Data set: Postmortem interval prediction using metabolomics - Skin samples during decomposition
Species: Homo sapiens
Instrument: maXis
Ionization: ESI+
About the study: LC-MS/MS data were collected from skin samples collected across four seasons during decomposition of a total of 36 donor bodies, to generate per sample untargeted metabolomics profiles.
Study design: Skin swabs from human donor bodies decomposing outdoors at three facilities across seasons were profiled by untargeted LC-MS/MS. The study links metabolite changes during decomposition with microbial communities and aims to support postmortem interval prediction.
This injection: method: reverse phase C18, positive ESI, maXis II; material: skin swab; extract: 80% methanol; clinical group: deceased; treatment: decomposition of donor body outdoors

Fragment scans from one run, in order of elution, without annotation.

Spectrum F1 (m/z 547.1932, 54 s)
++++ (above 60% of base peak): 337.1066
+++ (25-60%): 338.1059 233.0760
+ (below 5%): 336.9938 402.9964 339.1026 259.2140 338.0369 393.0460 237.0404

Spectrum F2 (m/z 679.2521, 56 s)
++++ (above 60% of base peak): 365.1402
+++ (25-60%): 337.1049 366.1331
++ (5-25%): 338.1118 339.1109
+ (below 5%): 337.0414 365.1923 364.2042 420.8895 303.0896

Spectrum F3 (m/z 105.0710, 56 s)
++++ (above 60% of base peak): 105.0730 105.0350
+ (below 5%): 105.5109 105.1214

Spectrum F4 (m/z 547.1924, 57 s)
++++ (above 60% of base peak): 337.1043
++ (5-25%): 338.1076 233.0731
+ (below 5%): 337.0256 404.1576 234.0871 233.0445 336.9996 365.0068 234.1240

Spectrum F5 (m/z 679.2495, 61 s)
++++ (above 60% of base peak): 365.1343 337.1019
+++ (25-60%): 366.1392
++ (5-25%): 365.0717 338.1110
+ (below 5%): 339.1189 336.9922 367.1323 217.0542 374.0104

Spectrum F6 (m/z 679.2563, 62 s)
++++ (above 60% of base peak): 365.1346
+++ (25-60%): 337.1067
++ (5-25%): 366.1459 339.1113
+ (below 5%): 367.1491 338.0966 509.0672 336.1613 366.0693 524.0588

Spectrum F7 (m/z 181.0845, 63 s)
++++ (above 60% of base peak): 181.0824
++ (5-25%): 164.0987 159.9711 164.0619 87.0314 149.0226 163.1382
+ (below 5%): 174.0512

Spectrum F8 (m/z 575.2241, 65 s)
++++ (above 60% of base peak): 365.1294 337.0997
+++ (25-60%): 261.1088
++ (5-25%): 233.0795 366.1368 338.1067 367.1323 366.0200 338.0187 232.1685

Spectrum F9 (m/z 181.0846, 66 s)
++++ (above 60% of base peak): 181.0830
++ (5-25%): 105.0317 136.0497 139.0652 113.0605 162.0940 112.9931 164.1089 159.9665
+ (below 5%): 163.0454

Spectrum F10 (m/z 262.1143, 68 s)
++++ (above 60% of base peak): 262.1108 244.1915
+++ (25-60%): 260.0925 135.0280
++ (5-25%): 113.0625 260.2078 244.1359 246.8699 184.1520 172.1333

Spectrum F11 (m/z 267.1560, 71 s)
++++ (above 60% of base peak): 267.1578
++ (5-25%): 215.0176 207.1424 109.0934 198.0224 153.0546 192.0562 195.0880 216.1166 247.0627

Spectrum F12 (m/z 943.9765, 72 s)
++++ (above 60% of base peak): 943.9897
++ (5-25%): 284.8456 635.8890 262.2213 362.9228 516.8026 835.2903 676.1265 790.3992 321.2326

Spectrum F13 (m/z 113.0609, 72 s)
++++ (above 60% of base peak): 113.0613
+++ (25-60%): 85.0656
++ (5-25%): 95.0484 96.0833

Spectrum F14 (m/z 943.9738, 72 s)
++++ (above 60% of base peak): 943.9765
++ (5-25%): 778.1117 222.0968 364.1195 454.8895 325.0333 499.1647 797.9221 361.9955 377.1267

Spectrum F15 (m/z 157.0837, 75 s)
++++ (above 60% of base peak): 157.0822
++ (5-25%): 82.0253 111.0838 108.9191 139.1065 110.1078

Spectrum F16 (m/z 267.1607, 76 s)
++++ (above 60% of base peak): 225.0935 127.0356 209.1216 233.0340 125.0949
+++ (25-60%): 265.1207 189.0242 245.0468 208.9492 219.9199

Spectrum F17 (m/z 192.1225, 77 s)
++++ (above 60% of base peak): 192.1224
+++ (25-60%): 118.0461
++ (5-25%): 119.0137 174.1155

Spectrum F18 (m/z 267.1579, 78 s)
++++ (above 60% of base peak): 267.1562
+++ (25-60%): 249.1248
++ (5-25%): 130.0702 95.0772 251.1895 231.8475 243.0575 244.9458 255.1385 229.0365

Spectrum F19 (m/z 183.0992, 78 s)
++++ (above 60% of base peak): 183.0978
++ (5-25%): 159.9632 95.0861 95.0465 140.9992 131.9758 121.0258
+ (below 5%): 123.1308

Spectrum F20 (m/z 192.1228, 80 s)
++++ (above 60% of base peak): 192.1248
+++ (25-60%): 87.0528 173.1031 120.0518 92.9979
++ (5-25%): 105.0745 101.0458 130.1246 157.0906 173.1190

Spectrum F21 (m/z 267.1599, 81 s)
++++ (above 60% of base peak): 267.1600
+++ (25-60%): 249.1399 207.0796 105.0345 265.1420 209.0466 97.0985
++ (5-25%): 135.0881 120.0724 170.1133

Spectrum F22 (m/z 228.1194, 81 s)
++++ (above 60% of base peak): 211.0991
+++ (25-60%): 149.0596 105.0366
++ (5-25%): 149.0442 150.0606 165.0552 95.0807 93.0698 211.1297 191.1814

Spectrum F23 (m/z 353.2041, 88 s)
++++ (above 60% of base peak): 193.0978 183.0945
++ (5-25%): 351.1914 195.0984 183.0388 285.1775 301.1750 233.0753 322.9962 319.0509

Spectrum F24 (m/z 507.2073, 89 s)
++++ (above 60% of base peak): 337.1061
++ (5-25%): 193.0895 338.1057 339.1179 322.0741 297.1662 194.0820 263.1164 233.0212 104.1289

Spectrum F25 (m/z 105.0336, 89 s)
++++ (above 60% of base peak): 105.0352
++ (5-25%): 103.9914 104.9979 104.0636 104.1127

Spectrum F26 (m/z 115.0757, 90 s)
++++ (above 60% of base peak): 115.0773
++ (5-25%): 97.0665 97.0477

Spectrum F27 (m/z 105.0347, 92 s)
++++ (above 60% of base peak): 105.0346
+++ (25-60%): 105.0075
++ (5-25%): 105.0662

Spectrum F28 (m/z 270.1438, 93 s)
++++ (above 60% of base peak): 252.1350 270.1419
+++ (25-60%): 179.1107 180.1510 163.1229
++ (5-25%): 111.0580 143.1024 155.0724 229.2204 166.0632

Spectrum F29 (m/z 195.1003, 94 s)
++++ (above 60% of base peak): 195.0972
++ (5-25%): 105.0679 97.0704
+ (below 5%): 83.0825 160.9813 123.0591 178.0647

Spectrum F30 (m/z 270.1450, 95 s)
++++ (above 60% of base peak): 252.1449 229.2218
+++ (25-60%): 224.1419 105.0348 211.0298 133.0570 205.0833 247.2138 225.0483 166.0918

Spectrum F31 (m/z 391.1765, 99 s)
++++ (above 60% of base peak): 233.0814
++ (5-25%): 167.0351 233.0295 196.9818 193.0301 97.1032 148.9927 234.0588 181.0688 276.0793

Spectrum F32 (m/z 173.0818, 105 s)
++++ (above 60% of base peak): 173.0844 109.1015 137.0589
+++ (25-60%): 154.1305 155.1035 127.0741 156.1326 101.0227 145.0670 130.0904

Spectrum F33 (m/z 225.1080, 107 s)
++++ (above 60% of base peak): 225.1088
++ (5-25%): 167.0694 105.0297 137.0594 122.0660 193.0533 177.0425 183.0226 207.0671 165.0825

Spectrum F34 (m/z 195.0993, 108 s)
++++ (above 60% of base peak): 195.1019
++ (5-25%): 176.1152 178.1272 177.0730 162.0563 157.1129
+ (below 5%): 125.1008 92.0967

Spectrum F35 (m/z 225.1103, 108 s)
++++ (above 60% of base peak): 225.1100
++ (5-25%): 215.0238 179.0589 197.1106 107.0529 167.0730 207.0694 219.0613 172.9885 129.0643

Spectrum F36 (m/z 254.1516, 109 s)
++++ (above 60% of base peak): 254.1498
++ (5-25%): 239.1434 208.0982 110.0718 163.0762 231.0295 156.0699 209.0539
+ (below 5%): 123.1228 219.2076

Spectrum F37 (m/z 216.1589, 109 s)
++++ (above 60% of base peak): 197.0839
+++ (25-60%): 126.0958 181.0787 135.1159 187.0707 200.1322 171.0805 97.0536 199.0988 199.1584

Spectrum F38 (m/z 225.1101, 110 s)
++++ (above 60% of base peak): 225.1096
++ (5-25%): 182.9290 208.1225 180.9719 121.0700 111.0556 174.0923 209.1528 209.1177 207.1004

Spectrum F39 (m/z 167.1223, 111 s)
++++ (above 60% of base peak): 121.0651
+++ (25-60%): 167.1255 149.0163 105.0821 162.0064 83.0876 98.0979 163.0286
++ (5-25%): 84.9398 93.0664

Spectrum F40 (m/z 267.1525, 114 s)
++++ (above 60% of base peak): 115.0786 133.0782 249.1571
+++ (25-60%): 134.0842 163.0853 135.0931 167.0770 97.0847 246.0338 250.1442

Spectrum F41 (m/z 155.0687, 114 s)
++++ (above 60% of base peak): 155.0681
+++ (25-60%): 109.1027
++ (5-25%): 87.0471 110.0639 107.0888 137.0782 109.0738 103.0540 119.0857 137.0552

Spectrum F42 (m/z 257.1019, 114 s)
++++ (above 60% of base peak): 163.0781 235.0493 239.1627 136.0752 215.0011
+++ (25-60%): 192.0548 247.0887 247.0721 251.0258 164.0827

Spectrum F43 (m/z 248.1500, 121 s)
++++ (above 60% of base peak): 248.1492
+++ (25-60%): 175.1006
++ (5-25%): 166.1146 132.0341 215.0812 187.1003 111.0406 210.1510 193.0877 212.1077

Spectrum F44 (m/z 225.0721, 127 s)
++++ (above 60% of base peak): 225.0736
++ (5-25%): 184.0536 88.1104 178.0898 175.0759 87.0416 167.0540 111.0783 165.1293 201.0454

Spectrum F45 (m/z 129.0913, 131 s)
++++ (above 60% of base peak): 129.0892
+++ (25-60%): 111.0821
++ (5-25%): 83.0832

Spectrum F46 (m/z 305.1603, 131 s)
++++ (above 60% of base peak): 305.1561
+++ (25-60%): 137.0624
++ (5-25%): 138.0620 145.0807 200.0715 285.1169 163.0744 250.1172 119.0593 125.0519

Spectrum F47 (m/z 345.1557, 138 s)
++++ (above 60% of base peak): 345.1561
+++ (25-60%): 327.2005 110.0714 156.0757
++ (5-25%): 163.0766 224.0676 328.2041 185.0815 133.0859 105.0323

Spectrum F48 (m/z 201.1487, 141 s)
++++ (above 60% of base peak): 183.1175
+++ (25-60%): 116.9640 184.0961 141.0886 158.0952 183.0996 182.1496 184.1756 87.1023 141.0599

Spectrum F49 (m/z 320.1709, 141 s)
++++ (above 60% of base peak): 320.1715
++ (5-25%): 318.1743 214.1297 318.2068 242.1373 256.1605 284.1520 283.1490 260.1515 272.1495

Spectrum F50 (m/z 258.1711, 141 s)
++++ (above 60% of base peak): 239.1379 241.1982 198.1528 223.1008 214.1497 223.0638 86.0593 240.1680 205.0423
+++ (25-60%): 196.1702

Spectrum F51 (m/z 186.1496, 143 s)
++++ (above 60% of base peak): 144.1351 186.1456
+++ (25-60%): 123.0810 145.1413
++ (5-25%): 159.0955 141.0990 126.1300 104.0738 100.0798 141.1176

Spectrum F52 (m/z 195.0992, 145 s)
++++ (above 60% of base peak): 195.0975
++ (5-25%): 167.0583 151.0865 177.0450 113.0650 168.0919 153.0924 151.0442 123.0824
+ (below 5%): 150.1304

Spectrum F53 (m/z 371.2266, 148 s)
++++ (above 60% of base peak): 371.2226
+++ (25-60%): 133.0856 177.1102
++ (5-25%): 89.0540 221.1384 167.0627 264.0600 239.1013
+ (below 5%): 369.1167 260.1333

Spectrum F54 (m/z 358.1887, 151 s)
++++ (above 60% of base peak): 163.0770 172.0600
+++ (25-60%): 356.1199
++ (5-25%): 173.0658 312.1780 105.0326 341.2292 339.1589 163.0186 356.2213

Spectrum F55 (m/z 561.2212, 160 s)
++++ (above 60% of base peak): 387.1321
+++ (25-60%): 249.0641
++ (5-25%): 388.1325 231.0519 213.0451 195.0374 405.1500 299.1115
+ (below 5%): 389.1201 385.1412

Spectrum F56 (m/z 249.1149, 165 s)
++++ (above 60% of base peak): 249.1145
+++ (25-60%): 231.1249
++ (5-25%): 195.1064 213.0975 185.1201 203.1232 121.1025 167.1078 184.1360 196.1073

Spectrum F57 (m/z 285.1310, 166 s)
++++ (above 60% of base peak): 285.1312
++ (5-25%): 283.1484
+ (below 5%): 283.1244 233.0695 269.1823 189.1097 223.1710 267.1136 171.0970 283.0681

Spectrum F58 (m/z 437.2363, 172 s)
++++ (above 60% of base peak): 201.1106 219.1212 173.1195
+++ (25-60%): 220.1264
++ (5-25%): 155.1048 181.0490 202.1171 208.0969 167.0715 235.1039

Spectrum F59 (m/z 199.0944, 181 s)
++++ (above 60% of base peak): 199.0929
++ (5-25%): 167.0687 125.1013 137.0981 152.0795 180.1091
+ (below 5%): 170.1215 183.0971 182.0966 181.1158

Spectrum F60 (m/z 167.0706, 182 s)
++++ (above 60% of base peak): 105.0342
+++ (25-60%): 167.0725
++ (5-25%): 106.0382 93.0601 151.1026

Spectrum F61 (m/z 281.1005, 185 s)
++++ (above 60% of base peak): 281.1012
++ (5-25%): 245.1403 121.0592 247.1349 209.2040 253.1085 263.1307 265.1482 263.1133 262.1464

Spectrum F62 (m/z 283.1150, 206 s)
++++ (above 60% of base peak): 283.1192
++ (5-25%): 265.1423 281.1353 149.0255 143.0699 281.0699 207.0703 247.1376 265.2609 281.1766

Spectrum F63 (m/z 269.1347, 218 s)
++++ (above 60% of base peak): 269.1356
++ (5-25%): 253.1470 213.1119 267.1687 100.0975 91.0554 156.1091 235.1345 211.1705 113.0616

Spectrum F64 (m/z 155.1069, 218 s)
++++ (above 60% of base peak): 109.1039
+++ (25-60%): 155.1104
++ (5-25%): 109.0762 110.1065 95.0847 119.0890 137.0878 111.0782 79.0569 93.0713

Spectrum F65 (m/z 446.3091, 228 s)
++++ (above 60% of base peak): 446.3105
+++ (25-60%): 160.0963
++ (5-25%): 332.2049 260.1843 118.0506 233.0732 444.2992
+ (below 5%): 253.1351 444.2738 314.2001

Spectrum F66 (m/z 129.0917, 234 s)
++++ (above 60% of base peak): 129.0895
++ (5-25%): 83.0878 83.0505 111.0124

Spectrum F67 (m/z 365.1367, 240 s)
++++ (above 60% of base peak): 363.1823 349.2075 319.1507
+++ (25-60%): 293.2075 171.0975 305.1954 345.1664 346.2091 169.1216 192.1105

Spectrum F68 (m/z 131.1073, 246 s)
++++ (above 60% of base peak): 131.1059
++ (5-25%): 89.0490

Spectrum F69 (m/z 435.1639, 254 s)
++++ (above 60% of base peak): 435.1626
+ (below 5%): 261.1113 377.1604 433.1972 262.1206 433.2837 227.1208 225.1135 433.2327 117.0688

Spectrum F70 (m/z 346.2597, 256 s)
++++ (above 60% of base peak): 293.2101 275.1986
+++ (25-60%): 327.2131 291.2034 309.2062 128.1093 344.2522 184.1709 186.1062 311.2282

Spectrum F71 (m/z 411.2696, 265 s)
++++ (above 60% of base peak): 411.2696
++ (5-25%): 409.2526 409.2153 293.2077 189.1125 391.2164 211.1279 251.1339 195.1032 139.1032

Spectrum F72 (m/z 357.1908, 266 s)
++++ (above 60% of base peak): 189.1100 285.1068 355.1769 211.1371 337.2034 247.0893
+++ (25-60%): 355.2748 171.1001 323.1931 320.1559

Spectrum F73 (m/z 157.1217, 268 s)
++++ (above 60% of base peak): 157.1192
++ (5-25%): 139.1041 110.1039 138.1081 95.0820 93.0630 112.0829
+ (below 5%): 120.0892 139.0697 116.9901

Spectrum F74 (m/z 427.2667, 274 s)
++++ (above 60% of base peak): 427.2668
++ (5-25%): 425.2437 425.2245 247.1104 367.2071 163.0753 339.1747 425.1239 209.1287 261.1139

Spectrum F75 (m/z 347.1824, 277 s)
++++ (above 60% of base peak): 347.1810
++ (5-25%): 165.0542 345.1662 173.1112 295.2338 311.1527 245.1758 178.1220
+ (below 5%): 331.2266 211.1365

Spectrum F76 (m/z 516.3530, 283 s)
++++ (above 60% of base peak): 516.3524
+++ (25-60%): 398.2503
++ (5-25%): 295.2285 514.3749 172.1361 514.3064 195.1017 329.1720 194.1166 277.2197

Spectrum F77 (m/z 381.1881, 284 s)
++++ (above 60% of base peak): 381.1874
++ (5-25%): 379.1672 283.1206 237.1095 265.1032 379.2094 195.0962 379.2450 365.2231
+ (below 5%): 193.0844

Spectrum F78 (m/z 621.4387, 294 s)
++++ (above 60% of base peak): 293.2093
+++ (25-60%): 291.1965 275.1959 277.2078 309.2098
++ (5-25%): 333.2009 295.2346 193.1235 307.1942 95.0860

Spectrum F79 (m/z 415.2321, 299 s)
++++ (above 60% of base peak): 229.1481 227.1301 207.1038 209.1187 189.1060
+++ (25-60%): 225.1111 226.2201 109.1006 155.1017 97.1024

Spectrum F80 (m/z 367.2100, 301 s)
++++ (above 60% of base peak): 365.1362
+++ (25-60%): 367.2094
++ (5-25%): 365.1940 195.0999 333.2086 365.2359 207.0966 181.0823 221.1131 279.1231

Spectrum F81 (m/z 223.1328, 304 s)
++++ (above 60% of base peak): 223.1331
++ (5-25%): 205.1257 97.0648 83.0868 189.1654 207.1384 207.0451 160.1005
+ (below 5%): 83.0471 89.0657

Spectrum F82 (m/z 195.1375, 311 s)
++++ (above 60% of base peak): 195.1409
+++ (25-60%): 167.0560
++ (5-25%): 91.0524 95.0843 99.0408 117.0714 159.1055 135.0788 147.1156 185.1027

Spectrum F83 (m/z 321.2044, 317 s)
++++ (above 60% of base peak): 321.2014
++ (5-25%): 303.2230 112.0885 285.2172 304.1830 303.1880 319.2744 302.2202 189.0883 304.2654

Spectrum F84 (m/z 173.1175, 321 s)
++++ (above 60% of base peak): 155.1077 109.1050
+++ (25-60%): 155.0882 97.0458
++ (5-25%): 129.0693 116.1050 97.0849 109.9159

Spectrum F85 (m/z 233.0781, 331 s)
++++ (above 60% of base peak): 233.0748
++ (5-25%): 217.1945
+ (below 5%): 109.0971 213.1850 105.0729 209.0424 215.1537 156.9903 217.1461 161.1338

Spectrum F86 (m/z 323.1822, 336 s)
++++ (above 60% of base peak): 323.1792
++ (5-25%): 287.1995 289.1721 185.1387 119.0881 177.1313 305.2142 173.1318 151.1160 303.2214

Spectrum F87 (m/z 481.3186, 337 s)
++++ (above 60% of base peak): 481.3194 293.2101
+++ (25-60%): 463.2993
++ (5-25%): 445.2948 479.3386 277.2199 356.2385 479.2681 275.1934 294.2106

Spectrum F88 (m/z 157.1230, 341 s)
++++ (above 60% of base peak): 157.1216
++ (5-25%): 110.1115 112.0881 109.0901

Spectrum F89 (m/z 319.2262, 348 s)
++++ (above 60% of base peak): 319.2228
+++ (25-60%): 149.0560
++ (5-25%): 317.1965 131.0799 178.1745 191.1449 171.0956 300.2257 159.0985 125.0619

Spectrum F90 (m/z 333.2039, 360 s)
++++ (above 60% of base peak): 247.1315
+++ (25-60%): 333.2016 149.0595
++ (5-25%): 317.2080 331.2068 219.1282 315.1965 318.2123 264.1350 149.0209

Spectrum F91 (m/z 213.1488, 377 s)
++++ (above 60% of base peak): 213.1479
++ (5-25%): 109.0999 155.1083 110.1033 194.1229 195.1735 135.0794 185.1128 177.1163 195.1343

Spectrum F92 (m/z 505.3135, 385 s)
++++ (above 60% of base peak): 505.3125
++ (5-25%): 211.0980 317.2097 503.3135 503.3350 319.2021 318.2084
+ (below 5%): 503.2628 213.1498 502.3250

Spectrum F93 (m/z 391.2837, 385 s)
++++ (above 60% of base peak): 275.2010
+++ (25-60%): 373.2737
++ (5-25%): 249.1834 276.2080 250.1796 374.2682 276.1854 389.2348 179.1047 159.1147

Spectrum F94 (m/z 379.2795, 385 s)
++++ (above 60% of base peak): 379.2817
+ (below 5%): 377.2730 377.2353 363.3128 173.0724 377.3081 279.1926 99.0177 313.2374 151.0224

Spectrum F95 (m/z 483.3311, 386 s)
++++ (above 60% of base peak): 293.2117 275.2025 189.1112
+++ (25-60%): 279.2330 177.1284 293.1844 297.2408 195.1376 277.2188 183.1308

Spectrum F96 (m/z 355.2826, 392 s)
++++ (above 60% of base peak): 355.2797
+++ (25-60%): 337.2711 279.2310 213.1476 227.1640
++ (5-25%): 280.2376 228.1659 338.2830 353.2708 353.2344

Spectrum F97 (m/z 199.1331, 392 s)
++++ (above 60% of base peak): 199.1292
++ (5-25%): 181.1174 82.0582 93.0719 87.0412 135.1215 97.0624 96.0855 141.0937
+ (below 5%): 187.1012

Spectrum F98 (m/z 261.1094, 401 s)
++++ (above 60% of base peak): 245.2242 184.1774 95.0687 161.1323
+++ (25-60%): 197.1207 121.0993 129.0860 215.1370 173.1252 177.1556

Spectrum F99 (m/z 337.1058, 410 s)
++++ (above 60% of base peak): 337.1039
+ (below 5%): 321.2410 245.2238 263.2458 296.2635 261.2277 247.1709 291.2116 83.0838 232.1790

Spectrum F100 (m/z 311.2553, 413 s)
++++ (above 60% of base peak): 311.2528
++ (5-25%): 293.2100 95.0856 275.1964 183.1209 95.0487 139.1074 109.0982 295.2312 292.1881
